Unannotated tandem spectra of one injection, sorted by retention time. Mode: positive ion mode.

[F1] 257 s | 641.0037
m/z,INTENSITY
183.012,815
231.007,746
289.998,842
301.139,842
309.099,1077
312.821,1271
317.132,884
329.953,884
371.956,1133
386.777,856
410.997,801
452.030,801
511.922,732
518.903,870
518.938,884
520.934,856
555.945,870
562.032,829
566.030,1561
576.896,884
582.009,773
598.950,1547
601.967,1174
602.027,10000
603.024,2141
619.969,732
631.011,760
641.004,1630

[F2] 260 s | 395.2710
m/z,INTENSITY
118.085,10000
119.086,1008
191.085,1237
197.141,1492
202.996,820
230.006,1049
233.132,471
237.023,1626
275.012,873
278.189,2930
285.067,793
288.985,1022
304.887,955
309.141,833
368.831,672

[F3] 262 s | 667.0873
m/z,INTENSITY
224.979,109
240.981,107
270.002,118
278.188,435
293.101,123
332.949,109
394.123,125
455.983,138
457.998,142
477.997,187
540.006,1205
558.035,105
622.031,10000
622.147,197
623.030,1039
623.996,131
624.046,334
650.016,113

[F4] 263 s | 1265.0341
m/z,INTENSITY
316.824,1174
323.141,643
536.943,531
541.314,475
599.059,485
599.852,596
608.014,242
621.669,438
640.781,485
641.694,429
644.008,10000
644.074,708
645.017,1472
648.657,513
706.660,438
719.757,475
811.773,270
925.068,280
952.221,447
960.804,466
968.830,345
1021.812,941
1026.093,335
1052.380,242
1178.742,578

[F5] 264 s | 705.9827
m/z,INTENSITY
183.113,1711
201.126,756
324.925,399
328.770,1041
370.840,714
443.184,913
462.759,970
547.027,585
551.727,856
552.873,714
559.918,471
580.824,1099
583.889,642
602.017,1812
603.047,457
622.027,627
628.940,457
644.011,10000
645.006,2795
646.032,828
648.966,956
659.091,1312
665.959,371
667.011,799
675.151,528
705.981,2583

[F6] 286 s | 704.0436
m/z,INTENSITY
189.090,1030
207.048,1394
263.167,1333
293.110,1132
311.029,1050
327.162,1616
368.724,1232
371.965,1313
456.015,1354
462.809,1354
467.024,889
490.742,1232
513.001,1132
518.000,1091
522.762,1252
544.146,1475
570.263,1152
576.950,2242
602.027,1111
609.686,1071
619.968,1050
622.018,748
634.987,1132
644.011,10000
645.036,1091
646.059,1354
675.118,848
686.008,1252

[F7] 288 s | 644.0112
m/z,INTENSITY
115.077,1346
139.030,1715
142.018,961
227.962,1315
234.124,1074
241.153,1410
306.059,1250
323.001,914
354.981,1218
393.970,1475
394.751,961
399.004,1106
451.144,994
455.977,1891
466.784,1154
501.035,1475
518.001,1202
537.906,1186
539.011,1122
599.951,1315
602.019,10000
602.434,1042
603.028,1619
622.023,1940
637.974,1506
639.998,1426
640.988,994
644.005,9087

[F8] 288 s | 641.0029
m/z,INTENSITY
257.100,553
304.996,751
330.989,1011
355.990,594
400.749,782
429.204,532
441.730,282
448.039,584
455.877,573
455.975,1011
458.103,959
480.753,344
488.723,407
493.107,1011
503.010,542
506.975,615
518.986,448
541.015,511
577.947,1053
582.023,657
589.197,521
596.046,1105
602.025,10000
602.792,386
603.026,1179
622.046,646
638.389,417
641.006,2367

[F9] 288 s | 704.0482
m/z,INTENSITY
218.970,1328
230.019,880
248.980,1041
268.989,1203
334.870,485
378.996,1472
412.920,934
482.887,1544
482.929,898
489.047,1131
491.804,1257
519.013,736
537.134,1508
539.616,934
602.014,754
602.037,844
603.017,916
605.095,1024
622.026,682
642.836,610
644.010,10000
645.015,934
648.008,790
686.971,1293

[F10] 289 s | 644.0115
m/z,INTENSITY
161.003,2012
201.014,1876
248.914,1219
253.991,1199
260.126,1548
305.026,1644
322.108,1548
331.033,1064
336.942,1238
378.816,1122
380.998,1277
414.954,1141
429.925,1315
435.990,1122
502.001,1548
505.009,1393
518.006,1953
525.114,1238
540.012,1277
542.011,1432
602.016,6694
602.154,1354
603.021,2864
604.019,1625
637.969,1160
639.966,1528
641.009,3037
644.010,10000

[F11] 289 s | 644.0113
m/z,INTENSITY
168.077,1426
198.973,2045
248.030,1332
248.918,1295
268.055,1295
268.097,6885
284.940,1351
289.990,1782
300.123,5234
302.146,1708
305.066,1895
340.017,1257
367.021,1482
393.904,1520
460.726,1276
477.985,1444
491.051,1276
501.982,1708
538.006,1444
562.018,4072
586.930,1594
598.964,1295
601.985,3901
602.023,7729
603.034,2083
617.974,1932
639.972,1501
644.004,10000

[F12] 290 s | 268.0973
m/z,INTENSITY
168.080,314
184.113,5205
184.880,191
185.115,759
189.172,110
196.113,383
197.099,147
198.977,248
209.034,85
212.106,4558
213.110,609
214.110,210
233.045,264
240.118,307
249.119,232
266.182,257
268.098,10000

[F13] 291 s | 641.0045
m/z,INTENSITY
164.899,715
247.915,715
268.097,10000
300.127,2393
301.128,703
323.110,863
351.223,1024
356.841,629
416.767,1159
432.029,493
463.148,950
479.052,740
485.982,740
519.997,839
522.912,826
539.995,493
558.019,1036
581.007,641
582.023,1479
582.999,592
585.078,826
601.974,728
602.022,7153
603.021,2861
603.103,1048
618.010,1060
637.986,580
641.000,2195

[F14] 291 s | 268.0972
m/z,INTENSITY
136.062,421
156.082,538
184.079,597
184.115,5308
184.152,199
196.109,374
210.087,386
212.110,6426
212.870,152
213.114,1274
240.106,421
241.101,497
268.097,10000

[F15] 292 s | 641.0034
m/z,INTENSITY
116.001,745
268.096,2496
268.980,1726
271.119,706
277.045,980
286.106,1111
300.120,1516
353.893,614
369.886,823
397.053,588
400.837,1046
429.005,1124
438.838,627
443.179,915
453.907,889
466.965,863
499.985,614
512.940,994
540.018,1490
558.991,654
562.005,837
582.026,1072
596.912,536
602.024,10000
603.023,967
617.971,1033
621.076,1569
637.971,797

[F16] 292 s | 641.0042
m/z,INTENSITY
125.002,1121
160.896,1158
268.096,1133
296.995,1083
300.124,1046
325.382,881
338.009,806
340.080,1222
353.218,731
375.023,881
376.078,844
415.970,932
447.809,731
499.997,1108
502.915,731
512.968,793
513.013,818
519.047,932
536.811,1133
576.997,743
582.026,756
583.030,781
583.065,1108
599.949,919
601.899,844
602.027,10000
603.022,743
622.036,919

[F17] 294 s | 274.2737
m/z,INTENSITY
106.090,1505
230.257,845
234.843,952
256.262,1643
257.269,1306
274.277,10000

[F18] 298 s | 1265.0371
m/z,INTENSITY
136.914,2290
252.013,1759
274.884,1575
455.655,777
540.753,1390
567.744,941
577.673,552
595.783,736
611.092,1104
643.086,798
643.954,1493
644.006,10000
645.013,3333
646.315,818
657.759,1288
722.970,900
874.944,1350
888.692,1860
948.634,1411
979.623,1329
980.831,798
1021.120,798
1124.482,798
1133.318,1268
1140.676,1697
1159.842,880
1162.806,1104
1184.994,1309

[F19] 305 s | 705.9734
m/z,INTENSITY
136.065,992
162.920,1714
213.777,1594
229.018,797
240.990,842
252.901,887
264.912,1068
314.879,842
321.002,1143
386.788,1248
423.139,842
437.017,707
445.033,1203
454.866,1008
482.666,767
528.991,872
537.120,1008
554.211,1203
562.027,1173
593.088,1278
598.995,602
629.007,872
636.865,692
639.171,767
644.015,10000
645.026,1654
663.013,1323
702.951,1203

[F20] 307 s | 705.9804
m/z,INTENSITY
116.917,1191
134.941,1261
302.970,916
336.088,1071
381.963,1209
395.026,1036
485.044,1295
500.011,1329
510.996,570
536.987,691
539.169,777
540.955,1261
542.945,1071
545.212,1157
550.681,587
554.283,1312
601.031,916
602.025,933
622.016,847
627.100,535
643.957,1572
644.008,10000
645.021,1053
646.047,916

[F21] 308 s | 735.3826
m/z,INTENSITY
135.073,1670
173.092,769
209.119,10000
209.193,900
248.135,563
266.909,2158
267.145,1125
298.985,938
302.959,1107
428.351,563
551.063,863
568.318,1464
578.994,844
602.016,2964
603.016,788
611.969,2289
632.942,507
644.025,1520
674.901,1125
679.848,900
683.432,900
693.847,994
695.957,1201
713.928,1313
715.095,1388
720.001,975

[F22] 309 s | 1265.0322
m/z,INTENSITY
359.059,745
383.152,1003
564.991,562
582.997,1064
643.932,1049
644.013,10000
645.001,1398
645.047,881
646.037,1155
647.339,1246
656.726,517
677.203,958
679.968,1155
815.530,547
834.716,775
856.862,775
942.653,638
945.042,1049
948.609,623
968.836,745
1072.032,684
1109.152,638
1134.969,562
1170.611,699
1227.036,577
1262.402,973

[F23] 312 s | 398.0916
m/z,INTENSITY
268.099,2252
269.099,483
276.101,707
280.064,10000
281.075,544
292.086,978
294.097,646
298.039,526
298.074,7188
310.081,2778
316.087,6484
317.089,1057
320.077,453
324.229,580
334.095,4651
334.913,550
335.108,1160
335.144,610
336.118,2065
337.129,839
339.254,531
342.065,785
346.097,1081
360.075,519
370.056,2712
378.085,580
388.072,1437
398.091,5908

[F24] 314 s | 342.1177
m/z,INTENSITY
216.080,709
245.200,686
257.273,1035
268.097,10000
268.153,900
280.083,833
286.097,799
298.085,652
299.176,371
305.098,1114
314.053,709
314.087,2351
319.093,709
319.204,844
323.270,1046
324.063,720
327.081,1114
328.106,911
328.795,450
330.027,416
333.110,3252
334.097,518
340.132,844
342.117,1980

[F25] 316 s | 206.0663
m/z,INTENSITY
126.064,8047
184.146,9077
194.555,10000

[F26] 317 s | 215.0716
m/z,INTENSITY
97.016,7266
121.043,9399
131.929,4443
152.958,6069
158.930,7349
197.025,10000
210.999,3931

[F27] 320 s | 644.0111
m/z,INTENSITY
221.114,1165
268.100,3408
278.214,1267
307.035,1061
311.000,1165
324.894,1182
331.140,1318
336.127,1130
365.012,1061
395.900,1318
410.978,1113
411.161,1284
456.000,1096
457.965,1130
500.017,1096
506.774,1541
516.984,1096
537.482,1284
538.016,1284
562.028,1113
583.011,1233
602.016,10000
602.154,2432
603.048,1165
605.008,1130
615.960,1267
638.990,1044
644.011,6011

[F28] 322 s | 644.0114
m/z,INTENSITY
117.998,767
229.046,1171
231.042,1171
344.870,600
361.173,851
383.867,1060
387.103,879
413.977,753
424.996,684
452.193,739
455.994,1004
458.005,739
520.001,1144
538.025,739
539.903,641
540.009,684
582.009,1409
586.947,753
599.962,670
602.021,4714
602.953,1311
603.025,572
604.009,572
637.959,600
638.016,837
639.958,641
640.972,641
644.019,10000

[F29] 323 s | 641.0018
m/z,INTENSITY
140.068,856
250.876,1086
258.941,1406
281.118,1437
291.930,1483
311.100,1591
325.079,734
329.902,734
351.967,826
354.995,1453
390.909,734
435.916,1071
476.066,1621
477.163,841
517.996,1009
529.146,856
533.020,780
539.993,2018
550.813,780
575.311,1743
588.950,780
598.040,1284
602.019,10000
603.027,1345
604.025,917
637.292,1040
638.000,1254
641.004,2676

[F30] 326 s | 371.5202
m/z,INTENSITY
168.009,7261
205.878,6104
227.122,6421
247.927,7051
248.975,8633
263.922,7998
280.982,10000
290.888,5156
310.986,7998
332.934,9580
339.938,5684
367.929,5054

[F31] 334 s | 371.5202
m/z,INTENSITY
129.004,8379
156.998,9189
171.944,6216
206.895,9097
217.118,9009
226.918,8921
229.917,8740
250.865,9277
250.940,7749
260.973,5947
271.944,5947
276.978,8467
289.946,6577
312.017,7295
313.935,10000
324.086,7568
327.948,6938
330.963,6216
331.951,5586
347.971,7207

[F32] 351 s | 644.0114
m/z,INTENSITY
97.997,1758
248.901,1334
251.085,1428
310.029,565
334.114,879
336.116,832
355.050,1398
393.988,1052
463.171,942
466.919,864
476.001,816
487.053,1021
497.985,1052
520.822,1161
525.162,1021
535.944,659
542.012,659
562.021,628
581.856,1052
582.034,612
602.021,10000
603.022,1099
606.103,785
619.970,659
627.388,848
639.969,612
640.995,1177
644.018,6187

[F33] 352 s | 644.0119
m/z,INTENSITY
106.998,2278
115.960,2231
140.977,1967
178.883,1391
209.021,1751
221.055,1271
228.992,1895
269.000,1871
307.966,2519
319.991,1800
371.094,1247
376.998,2999
386.784,2542
414.777,1439
423.014,1223
435.998,1223
481.995,1295
489.923,983
509.057,2519
518.021,1656
519.657,1271
522.005,1223
538.034,1247
582.014,2303
582.088,1846
602.018,10000
637.987,1319
640.962,1559

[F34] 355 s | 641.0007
m/z,INTENSITY
221.165,1674
351.971,1694
354.783,1183
384.100,1653
395.225,1183
462.923,1285
475.971,1714
523.485,1163
537.879,1531
539.018,1327
539.950,551
540.002,1449
557.094,755
559.017,1388
559.653,919
568.792,2102
582.016,1531
583.095,1102
591.010,1285
602.018,10000
602.125,1122
603.017,2449
622.036,1204
623.986,1000

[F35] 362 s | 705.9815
m/z,INTENSITY
159.117,1186
208.963,834
272.939,1259
282.968,966
286.956,746
461.029,849
481.133,790
552.968,746
561.029,908
566.810,995
604.026,776
631.311,600
644.011,10000
645.022,424
705.979,1830

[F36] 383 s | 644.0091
m/z,INTENSITY
160.906,1138
196.136,930
211.059,1177
262.927,1348
282.909,968
289.994,797
295.187,759
312.998,1082
353.272,1385
369.243,1859
381.186,1841
387.045,1803
393.297,1100
413.979,1461
460.983,1783
484.982,835
497.154,1082
518.100,1746
540.011,1537
560.906,1537
562.019,797
563.010,1708
579.687,1348
582.012,968
602.006,2068
606.151,759
639.968,1044
644.007,10000

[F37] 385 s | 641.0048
m/z,INTENSITY
236.972,2627
284.277,3535
319.993,5200
327.212,3384
362.961,2827
368.727,2778
404.251,2020
432.826,2676
443.671,2930
461.800,2524
469.153,2424
473.673,1970
485.859,3181
498.350,3635
525.061,3484
539.997,3132
559.959,2122
582.005,2676
597.020,1919
602.013,10000
602.091,3435
603.027,4243
605.273,2878
625.077,4041
641.002,5000

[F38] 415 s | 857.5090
m/z,INTENSITY
95.088,1836
115.076,1542
179.178,1126
195.133,885
236.087,818
239.240,818
265.011,992
280.005,1367
280.023,1703
283.016,10000
284.016,965
296.974,911
327.286,791
353.302,845
426.980,1019
464.175,1086
502.324,1005
510.219,911
524.108,885
570.959,885
575.486,1582
576.251,1153
680.925,1019
763.138,872
782.496,1099
797.072,1072
821.482,1099
857.515,1917

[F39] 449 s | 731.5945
m/z,INTENSITY
104.114,771
184.073,10000
185.077,1626
195.001,846
206.177,762
217.084,753
229.081,976
254.292,660
256.076,520
311.117,409
335.175,269
363.225,363
403.022,855
432.322,465
451.370,790
519.977,697
577.321,1060
578.936,530
589.517,1757
590.549,1115
590.685,539
591.526,613
594.157,353
610.154,660
619.933,409

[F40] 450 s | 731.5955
m/z,INTENSITY
95.084,735
125.002,1172
159.905,699
172.911,233
184.074,10000
185.077,1282
229.855,473
245.224,735
311.154,255
320.804,313
338.209,415
388.237,422
436.279,393
476.346,415
498.797,430
502.349,371
582.835,583
589.503,787
589.568,823
589.612,357
590.567,233
591.094,386
591.594,539
593.835,554
675.027,386
677.394,422
682.663,473

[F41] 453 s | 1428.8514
m/z,INTENSITY
241.900,1339
552.505,684
575.515,1018
575.553,614
623.014,1144
682.635,10000
683.635,4058
700.642,711
701.636,530
705.027,809
710.436,977
758.565,586
758.649,1004
780.585,767
783.555,1339
805.562,670
844.707,753
868.564,684
907.493,809
942.664,1171
942.730,1520
943.580,670
944.664,892
1082.307,781
1116.339,865
1378.856,684
1395.484,641
1403.072,711

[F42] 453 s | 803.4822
m/z,INTENSITY
125.095,1395
134.110,1102
137.123,926
146.981,10000
161.129,926
182.959,856
215.157,1255
234.975,1114
256.962,797
274.101,856
301.166,797
327.285,762
437.194,774
467.253,880
549.474,997
550.492,774
551.506,2791
552.500,2322
601.518,1301
602.525,786
614.997,1313
623.502,2744
624.502,961
703.444,856
718.444,1617
742.169,809
745.487,891
747.498,2615

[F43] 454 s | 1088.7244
m/z,INTENSITY
173.093,1426
299.259,2418
300.270,2671
306.177,1625
306.981,1426
363.278,903
414.899,884
525.422,1462
599.499,1209
649.468,1209
666.636,10000
667.635,7544
668.611,812
669.651,956
721.493,1047
724.971,1317
742.396,1750
775.478,1246
782.588,1697
790.490,1029
805.080,1029
808.644,939
883.496,939
888.452,1065
897.455,1029
1006.358,1246
1014.366,1155
1085.580,1011

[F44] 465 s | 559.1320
m/z,INTENSITY
113.061,789
211.144,441
223.062,1316
224.064,534
225.037,426
225.064,387
227.028,612
228.045,1703
268.010,936
268.992,271
270.008,495
270.980,403
271.989,302
283.045,325
284.055,805
285.024,689
286.012,310
287.011,526
289.004,557
300.053,735
301.058,286
355.063,658
356.079,580
357.073,666
405.261,526
462.287,457
466.261,395
559.135,10000

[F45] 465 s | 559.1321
m/z,INTENSITY
156.086,616
189.983,662
223.064,867
225.050,594
227.216,856
265.022,559
271.133,731
282.062,536
283.042,685
284.038,856
286.010,731
297.101,651
299.065,457
301.060,765
302.065,742
317.007,1107
344.020,491
357.075,753
375.078,867
466.295,1039
511.910,765
526.442,377
544.482,981
548.133,297
559.129,10000

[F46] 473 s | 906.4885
m/z,INTENSITY
128.959,970
146.984,939
213.159,1076
233.196,1318
267.997,1257
305.982,10000
306.985,2318
307.202,803
333.087,1076
339.190,909
341.308,909
346.913,1212
348.018,833
352.302,1182
479.163,1152
576.529,1484
589.522,955
631.388,1030
705.487,1182
747.471,833
780.499,1000
780.589,864
786.314,879
788.523,1106
798.306,803
805.570,1439
852.336,985
906.486,1545

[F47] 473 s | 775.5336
m/z,INTENSITY
102.058,3865
133.100,1154
151.113,1443
154.047,1654
157.083,1346
184.074,10000
190.091,1135
193.202,1173
263.234,3000
302.983,1270
337.275,2404
355.047,1423
364.286,1404
366.155,1154
366.967,1846
461.204,1154
503.218,1173
539.329,1692
575.501,5537
576.504,7002
577.498,1750
589.530,3750
590.524,4961
591.531,1173
591.556,1230
633.500,1366
716.390,1423
747.383,1250

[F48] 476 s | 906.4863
m/z,INTENSITY
163.149,1495
195.136,837
265.240,621
268.002,2192
282.023,672
289.969,786
305.982,10000
306.970,1787
307.004,659
313.264,621
327.307,1090
329.185,1242
335.175,976
356.933,1331
498.098,621
519.626,672
524.171,1154
575.493,735
589.534,735
597.472,989
607.356,748
622.587,634
633.435,786
635.433,735
635.466,646
758.327,875
838.982,634
888.036,938

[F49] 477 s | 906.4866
m/z,INTENSITY
171.199,562
241.228,586
250.000,768
261.956,735
262.098,512
264.922,562
286.062,578
293.173,512
303.993,801
305.979,10000
306.980,1371
307.984,627
327.282,562
336.933,562
340.028,669
393.012,636
506.297,950
510.191,702
540.246,644
575.523,702
589.540,545
603.517,545
748.480,586
759.453,553
763.531,784
764.747,784
831.341,570
842.381,529

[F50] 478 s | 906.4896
m/z,INTENSITY
130.053,1371
169.154,1334
287.000,2668
302.987,1115
303.991,2065
305.982,10000
306.988,1536
307.985,1243
325.001,1243
339.283,2998
355.068,1865
369.306,1243
489.067,1389
504.238,1517
548.982,1334
586.239,1316
601.516,2542
601.543,1847
605.558,1152
617.347,2194
634.879,1243
756.386,1207
780.581,1133
807.582,1847
814.326,1133
871.564,1243
904.492,1481
906.496,5596

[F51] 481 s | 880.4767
m/z,INTENSITY
146.981,895
184.078,1447
242.910,1515
250.802,1874
265.990,1088
267.999,2424
275.094,1157
284.818,1501
284.972,854
286.995,2356
288.960,978
305.981,10000
306.063,978
306.978,1997
324.999,978
329.301,1157
416.123,826
471.002,1418
490.130,950
503.198,840
505.352,909
569.458,923
579.487,992
581.519,992
601.511,1570
612.463,895
751.497,923
759.412,826

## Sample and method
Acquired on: maXis
Run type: standard
Method: C18 UHPLC, maXis Q-TOF ESI
Title: 20180213 NSF FGA metadata MassIVE
Keywords: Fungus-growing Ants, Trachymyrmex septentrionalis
